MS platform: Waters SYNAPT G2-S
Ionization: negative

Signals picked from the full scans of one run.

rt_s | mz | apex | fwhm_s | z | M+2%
815 | 180.924 | 8.4e2 | 12 | - | -
815 | 188.853 | 5.8e2 | 7 | - | -
815 | 463.941 | 3.3e2 | 9 | - | -
816 | 182.921 | 4.2e2 | 23 | - | -
816 | 240.911 | 2.9e2 | 16 | - | -
816 | 196.921 | 2.4e2 | 12 | - | -
817 | 182.922 | 7.6e2 | 6 | - | -
817 | 180.899 | 2.9e2 | 8 | - | -
817 | 276.895 | 2.8e2 | 11 | - | -
817 | 332.792 | 2.6e2 | 11 | - | -
817 | 148.900 | 2.4e2 | 20 | - | -
818 | 146.938 | 1.6e3 | 14 | - | -
818 | 102.948 | 1.1e3 | 15 | - | -
818 | 264.873 | 6.5e2 | 22 | - | -
818 | 340.836 | 5.3e2 | 17 | - | -
818 | 228.956 | 3.1e2 | 14 | - | -
819 | 336.859 | 1.2e3 | 11 | - | -
819 | 320.887 | 1.1e3 | 11 | - | -
819 | 262.859 | 5.4e2 | 12 | - | -
819 | 166.910 | 4.7e2 | 15 | - | -
819 | 346.792 | 3.6e2 | 12 | - | -
819 | 408.789 | 2.8e2 | 7 | - | -
819 | 300.825 | 2.2e2 | 13 | - | -
820 | 190.928 | 2.2e3 | 12 | - | -
820 | 197.888 | 4.8e2 | 5 | - | -
820 | 230.977 | 4.7e2 | 17 | - | -
820 | 416.756 | 4.5e2 | 6 | - | -
820 | 282.853 | 4.4e2 | 17 | - | -
820 | 184.966 | 3.8e2 | 7 | - | -
820 | 278.852 | 3.0e2 | 10 | - | -
820 | 466.819 | 3.0e2 | 7 | - | -
820 | 344.812 | 2.3e2 | 6 | - | -
820 | 554.720 | 2.2e2 | 6 | - | -
821 | 342.816 | 1.8e3 | 14 | - | -
821 | 307.855 | 4.6e2 | 15 | - | -
821 | 340.820 | 3.4e2 | 10 | - | -
821 | 482.792 | 3.4e2 | 6 | - | -
821 | 400.788 | 2.8e2 | 27 | - | -
821 | 308.863 | 2.2e2 | 11 | - | -
821 | 394.831 | 2.2e2 | 12 | - | -
